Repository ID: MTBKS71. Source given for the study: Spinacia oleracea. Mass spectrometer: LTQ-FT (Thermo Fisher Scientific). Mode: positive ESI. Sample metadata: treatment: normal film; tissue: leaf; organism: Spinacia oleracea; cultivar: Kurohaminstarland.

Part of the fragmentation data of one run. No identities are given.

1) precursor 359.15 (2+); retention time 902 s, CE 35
- major: 336.26, 536.14
- minor: 146.99, 165.04, 246.68, 492.22, 537.14

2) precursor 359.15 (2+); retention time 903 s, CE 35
- major: 336.28, 536.11
- minor: 165.04, 246.68, 492.19, 537.14

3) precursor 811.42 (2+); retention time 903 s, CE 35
- major: 679.78, 680.47, 736.54, 1164.47
- minor: 665.82, 666.51, 722.25, 722.91, 737.45, 788.04, 793.51, 1065.41, 1165.51, 1221.50

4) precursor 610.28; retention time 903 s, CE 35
- major: 397.27, 398.30, 448.17, 449.18, 577.24
- minor: 174.20, 195.12, 224.13, 236.18, 365.26, 366.37, 368.21, 436.14, 578.25

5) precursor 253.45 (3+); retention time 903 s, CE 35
- major: 136.25, 149.76, 151.15, 178.28, 197.23, 207.99, 210.08, 221.12, 229.76, 232.57, 235.24, 236.18, 237.79, 265.35

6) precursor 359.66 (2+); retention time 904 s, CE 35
- major: 336.35, 536.15
- minor: 147.16, 165.05, 246.79, 337.24, 350.53, 492.25, 493.31, 537.18

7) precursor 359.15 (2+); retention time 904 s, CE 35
- major: 336.30, 536.12
- minor: 147.14, 165.11, 246.58, 492.29, 537.11

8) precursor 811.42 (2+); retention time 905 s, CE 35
- major: 679.70, 680.44, 736.60, 1164.45
- minor: 665.77, 666.44, 722.61, 737.48, 788.14, 1065.40, 1066.44, 1165.46, 1221.34, 1222.42

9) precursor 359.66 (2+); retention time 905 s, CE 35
- major: 336.30, 536.07
- minor: 165.07, 246.90, 337.21, 350.62, 492.21, 537.05

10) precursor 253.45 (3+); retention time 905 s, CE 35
- major: 136.19, 235.42, 236.20
- minor: 189.14, 197.14, 207.03, 207.86, 222.74, 225.29, 234.21, 243.89, 244.74, 322.81, 326.69

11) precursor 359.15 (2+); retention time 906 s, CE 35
- major: 336.29, 536.13
- minor: 165.04, 246.59, 492.24, 537.18

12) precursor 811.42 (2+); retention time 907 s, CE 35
- major: 679.77, 680.48, 736.60
- minor: 666.14, 722.68, 737.39, 788.14, 793.29, 1065.37, 1066.40, 1164.49, 1165.42, 1221.44, 1222.45

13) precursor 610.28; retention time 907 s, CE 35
- major: 397.23, 398.24, 448.21, 449.22, 577.19
- minor: 195.13, 224.21, 236.25, 365.23, 366.26, 368.19, 434.12, 436.06, 578.28

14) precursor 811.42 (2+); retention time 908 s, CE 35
- major: 666.06, 680.08, 736.59
- minor: 681.06, 722.33, 723.06, 737.44, 788.09, 793.10, 1065.41, 1164.45, 1165.48, 1221.44, 1222.46

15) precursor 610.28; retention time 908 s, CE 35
- major: 397.20, 398.21, 448.20, 449.23, 577.23
- minor: 174.18, 195.09, 236.22, 365.23, 366.32, 368.21, 436.15, 437.21, 578.33

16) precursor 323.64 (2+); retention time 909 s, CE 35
- major: 268.21, 300.72
- minor: 165.10, 421.27, 465.07

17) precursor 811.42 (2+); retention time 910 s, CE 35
- major: 680.17, 736.83
- minor: 665.86, 666.47, 680.97, 722.66, 788.48, 793.28, 794.01, 1066.38, 1164.47, 1165.46, 1221.53, 1222.49

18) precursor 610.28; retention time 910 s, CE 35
- major: 397.19, 398.22, 448.19, 449.31, 577.24
- minor: 174.12, 195.19, 224.12, 236.22, 365.21, 366.29, 368.15, 436.20, 578.23

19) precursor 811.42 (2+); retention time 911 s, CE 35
- major: 666.08, 679.75, 680.44, 736.59, 737.38
- minor: 722.36, 723.03, 788.03, 793.57, 1065.38, 1164.47, 1165.45, 1221.49, 1222.48

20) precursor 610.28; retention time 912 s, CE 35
- major: 397.20, 398.29, 448.19, 449.20, 577.30
- minor: 195.10, 236.19, 365.23, 366.28, 368.22, 436.17, 437.25, 578.29, 592.29

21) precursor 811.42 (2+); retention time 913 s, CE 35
- major: 666.13, 680.10, 680.92, 736.25, 737.05, 788.12, 1165.41
- minor: 722.98, 788.95, 1065.29, 1066.36, 1164.40, 1221.52, 1222.48

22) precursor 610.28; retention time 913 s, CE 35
- major: 195.12, 397.19, 398.20, 448.21, 449.20, 577.21
- minor: 174.21, 236.18, 365.24, 366.27, 368.17, 436.16, 578.19, 592.24

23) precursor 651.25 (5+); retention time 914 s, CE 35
- major: 279.82, 633.47, 635.29, 636.81, 637.46, 638.89, 748.68, 899.06, 899.76, 956.43
- minor: 629.90, 762.70, 788.47, 893.21

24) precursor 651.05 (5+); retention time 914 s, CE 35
- major: 628.21, 630.08, 633.49, 637.08, 637.94, 638.89, 739.59, 762.59, 777.19, 780.12, 789.23, 893.08, 898.91, 899.76

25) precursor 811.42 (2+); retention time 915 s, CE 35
- major: 680.05, 736.51
- minor: 666.10, 680.96, 722.26, 722.99, 737.42, 788.03, 792.91, 1065.37, 1164.42, 1165.40, 1221.45, 1222.55

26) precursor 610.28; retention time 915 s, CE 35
- major: 397.20, 398.28, 448.18, 449.16, 577.22
- minor: 195.11, 236.14, 365.20, 366.23, 368.22, 434.24, 436.19, 437.25, 578.22

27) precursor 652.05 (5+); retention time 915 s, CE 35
- major: 279.85, 627.88, 630.04, 631.36, 633.52, 634.32, 637.01, 637.67, 638.94, 788.54, 792.21, 899.02, 899.98
- minor: 796.01

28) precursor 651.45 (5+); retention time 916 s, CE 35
- major: 629.85, 633.63, 637.14, 638.96, 789.19, 898.94, 899.89, 956.44
- minor: 279.84, 625.35, 756.57, 766.60, 773.30, 787.18

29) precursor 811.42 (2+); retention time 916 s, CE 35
- major: 666.08, 680.05, 736.58
- minor: 680.99, 722.64, 727.61, 737.44, 788.06, 793.58, 1065.41, 1164.48, 1165.52, 1221.45, 1222.48

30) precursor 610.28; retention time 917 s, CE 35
- major: 397.21, 398.28, 448.18, 449.26, 577.21
- minor: 174.21, 195.13, 236.26, 365.21, 366.21, 368.15, 436.13, 437.24, 578.24
